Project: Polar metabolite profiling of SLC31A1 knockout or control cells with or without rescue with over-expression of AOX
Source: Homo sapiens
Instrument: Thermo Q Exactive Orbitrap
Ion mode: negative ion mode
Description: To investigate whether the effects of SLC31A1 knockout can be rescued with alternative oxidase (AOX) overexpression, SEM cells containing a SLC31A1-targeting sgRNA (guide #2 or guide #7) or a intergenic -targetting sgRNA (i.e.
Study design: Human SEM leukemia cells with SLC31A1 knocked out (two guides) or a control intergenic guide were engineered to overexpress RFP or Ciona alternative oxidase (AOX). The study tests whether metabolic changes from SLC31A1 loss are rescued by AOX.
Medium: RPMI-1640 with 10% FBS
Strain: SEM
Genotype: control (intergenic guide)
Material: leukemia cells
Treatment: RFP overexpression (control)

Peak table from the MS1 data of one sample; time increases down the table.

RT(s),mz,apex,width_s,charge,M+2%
557,315.036,1.0e5,7,-,-
557,241.036,9.9e4,4,-,-
557,294.056,8.6e4,6,-,-
557,357.028,8.1e4,4,-,-
557,299.041,8.1e4,4,-,-
559,71.014,1.0e6,6,-,-
559,410.103,7.7e5,37,-,-
559,405.068,3.7e5,27,-,-
559,363.058,3.2e5,15,-,-
559,201.982,2.8e5,7,-,-
559,593.119,2.1e5,6,-,-
559,145.051,1.9e5,28,-,-
559,367.090,1.6e5,28,-,-
559,481.083,1.2e5,24,-,-
559,232.047,1.2e5,4,-,-
559,575.109,1.2e5,25,-,-
559,237.125,1.1e5,6,-,-
559,338.074,1.1e5,4,-,-
559,515.089,1.0e5,12,-,-
559,276.073,9.2e4,4,-,-
559,294.084,8.6e4,3,-,-
559,317.089,8.6e4,4,-,-
559,369.004,8.3e4,13,-,-
559,371.064,8.2e4,6,-,-
559,557.059,8.0e4,4,-,-
559,459.059,7.4e4,4,-,-
559,445.079,7.2e4,3,-,-
560,366.069,2.0e5,14,-,-
560,102.020,1.9e5,30,-,-
560,175.315,1.7e5,7,-,-
560,161.036,1.4e5,7,-,-
560,433.063,1.3e5,6,-,-
560,322.981,1.2e5,7,-,-
560,381.982,1.1e5,31,-,-
560,154.004,1.0e5,6,-,-
560,365.074,9.9e4,7,-,-
560,370.060,9.8e4,4,-,-
560,427.111,9.2e4,4,-,-
560,458.903,8.2e4,7,-,-
562,112.988,1.7e6,4,-,-
562,175.088,1.2e6,6,-,-
562,74.025,6.8e5,21,-,-
562,148.050,5.4e5,13,-,-
562,168.028,3.4e5,13,-,-
562,153.020,2.5e5,21,-,-
562,227.961,2.2e5,10,-,-
562,115.040,1.7e5,19,-,-
562,279.073,1.3e5,18,-,-
562,210.983,1.3e5,13,-,-
562,520.080,1.1e5,4,-,-
562,417.067,9.7e4,13,-,-
562,371.084,9.5e4,4,-,-
562,537.110,8.5e4,18,-,-
562,315.083,7.6e4,9,-,-
562,396.068,7.3e4,4,-,-
563,102.056,1.3e6,12,-,-
563,152.060,9.1e5,10,-,-
563,104.035,5.6e5,13,-,-
563,257.981,4.0e5,3,-,-
563,344.062,2.6e5,9,1,-
563,278.999,2.3e5,26,-,-
563,273.026,1.9e5,13,-,-
563,451.094,1.7e5,6,-,-
563,118.030,1.1e5,6,-,-
563,297.047,1.1e5,6,-,-
563,313.078,7.9e4,4,-,-
565,143.108,3.0e5,90,-,-
565,203.020,3.0e5,13,-,-
565,390.081,2.7e5,10,-,-
565,377.073,2.1e5,28,-,-
565,159.030,1.6e5,36,-,-
565,199.171,1.5e5,16,-,-
565,535.027,1.4e5,25,-,-
565,114.056,1.3e5,6,-,-
565,280.983,1.0e5,6,-,-
565,86.025,9.9e4,6,-,-
565,439.111,9.4e4,19,-,-
565,426.098,7.5e4,33,-,-
565,663.154,7.1e4,3,-,-
565,421.100,7.0e4,4,-,-
566,369.057,3.4e5,37,1,-
566,322.079,8.7e4,7,-,-
566,214.049,1.6e6,12,-,-
566,218.031,1.5e6,33,-,-
566,426.956,7.3e5,18,1,-
566,127.999,6.0e5,56,-,-
566,130.051,3.5e5,31,-,-
566,309.047,3.3e5,27,-,-
566,349.042,3.2e5,27,-,-
566,394.065,2.4e5,24,-,-
566,201.982,2.3e5,76,-,-
566,193.008,2.3e5,75,-,-
566,126.020,1.9e5,27,-,-
566,174.999,1.6e5,7,-,-
566,350.074,1.4e5,6,-,-
566,479.086,1.3e5,13,-,-
566,226.036,1.3e5,4,-,-
566,166.055,8.1e4,9,-,-
566,536.131,7.9e4,6,-,-
568,534.123,9.4e5,8,1,-
